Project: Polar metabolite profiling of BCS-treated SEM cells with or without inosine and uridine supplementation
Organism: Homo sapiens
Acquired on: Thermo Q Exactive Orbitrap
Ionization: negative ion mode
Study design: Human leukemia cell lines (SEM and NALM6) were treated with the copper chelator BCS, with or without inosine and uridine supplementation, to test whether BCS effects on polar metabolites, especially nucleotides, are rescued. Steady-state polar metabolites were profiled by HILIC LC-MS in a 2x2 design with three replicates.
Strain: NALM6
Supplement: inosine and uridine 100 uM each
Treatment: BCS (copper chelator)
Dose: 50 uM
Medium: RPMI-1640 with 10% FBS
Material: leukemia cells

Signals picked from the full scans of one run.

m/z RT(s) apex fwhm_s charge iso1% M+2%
124.988 282 4.0e6 40 - - -
262.982 282 2.3e6 14 - - -
189.980 282 2.3e6 22 - - -
138.993 283 2.7e6 8 - - -
110.992 287 3.1e7 13 - - -
130.089 288 1.0e7 15 - - -
422.996 288 5.6e6 14 1 24 -
94.996 288 2.6e6 9 - - -
306.967 288 2.1e6 44 - - -
89.024 289 2.4e7 9 - - -
379.006 291 5.4e6 13 1 16 -
137.106 293 2.0e6 16 - - -
89.024 295 2.2e7 6 - - -
147.031 296 2.4e6 20 - - -
594.978 297 4.0e6 68 - - -
151.982 297 4.0e6 54 - - -
427.940 298 2.5e6 32 - - -
416.947 301 2.1e6 98 - - -
89.024 303 2.5e7 7 - - -
139.991 305 9.9e6 6 - - -
428.932 305 2.6e6 24 - - -
153.994 306 5.1e6 14 - - -
395.169 306 2.5e6 17 - - -
258.094 308 2.5e6 20 - - -
181.993 309 2.7e6 66 - - -
258.089 309 2.4e6 17 - - -
395.177 311 3.1e6 18 - - -
394.754 312 2.9e6 16 - - -
139.991 313 7.9e6 9 - - -
153.994 313 4.3e6 33 - - -
154.986 313 3.3e6 32 - - -
257.874 313 2.0e6 25 - - -
87.883 317 3.2e6 18 - - -
87.997 319 3.7e6 50 - - -
139.991 320 8.1e6 7 - - -
394.753 327 2.5e6 10 - - -
177.041 328 4.2e6 17 - - -
89.024 329 3.4e7 63 - - -
143.000 332 6.4e6 7 - - -
129.021 333 1.4e7 8 - - -
99.009 336 6.1e6 10 - - -
143.000 339 1.2e7 14 - - -
391.033 340 7.4e6 27 - - -
122.992 341 8.2e6 16 - - -
85.029 341 2.5e6 24 - - -
102.020 341 2.1e6 22 - - -
129.021 342 2.0e7 13 1 5 -
111.010 342 6.0e6 23 - - -
190.037 342 4.3e6 30 - - -
394.762 342 2.0e6 9 - - -
173.010 343 1.5e7 24 1 7 -
233.031 343 7.3e6 33 1 11 -
112.990 343 6.6e6 25 1 7 -
87.885 343 6.2e6 15 - - -
145.015 343 2.7e6 17 - - -
289.037 346 4.5e6 25 - - -
362.993 346 2.3e6 46 1 25 -
394.750 346 2.1e6 7 - - -
275.013 346 2.1e6 84 - - -
390.037 346 2.0e6 22 - - -
409.043 348 2.7e6 28 1 26 -
116.073 352 2.6e6 23 - - -
139.991 354 2.2e6 20 - - -
155.994 356 2.6e6 29 - - -
114.057 362 1.4e7 18 1 6 -
87.885 366 5.7e6 18 - - -
812.923 367 3.8e6 106 1 39 25
394.986 370 4.2e6 17 1 17 -
89.024 371 1.4e7 8 - - -
128.037 373 1.8e7 13 1 6 -
275.021 373 3.0e6 14 - - -
275.041 373 2.5e6 17 1 11 -
75.009 378 4.6e6 17 - - -
586.992 379 1.1e7 24 1 26 -
189.022 379 2.2e6 10 - - -
105.020 380 1.5e7 6 1 4 -
89.024 380 9.1e6 22 - - -
364.991 380 3.7e6 16 1 16 -
146.047 380 2.8e6 16 - - -
191.021 382 4.7e7 20 1 7 2
391.033 382 2.5e7 16 1 13 3
383.047 382 1.3e7 14 1 15 4
305.032 382 1.2e7 15 1 9 -
390.037 382 6.0e6 17 - - -
180.068 382 4.8e6 15 1 10 -
219.032 382 4.4e6 12 1 8 -
461.074 382 3.8e6 23 1 18 -
304.036 382 3.1e6 15 - - -
99.009 382 3.0e6 27 - - -
190.095 382 2.3e6 15 - - -
303.036 382 2.0e6 32 - - -
261.061 384 4.0e7 20 1 11 2
129.021 384 2.9e7 32 1 5 1
259.046 384 2.0e6 25 1 8 -
171.031 386 7.9e6 20 1 8 -
206.031 386 5.2e6 20 - - -
406.043 387 4.0e6 21 1 15 -
138.987 388 1.9e7 5 - - -
122.992 388 2.7e6 9 - - -
181.993 389 2.5e6 33 - - -
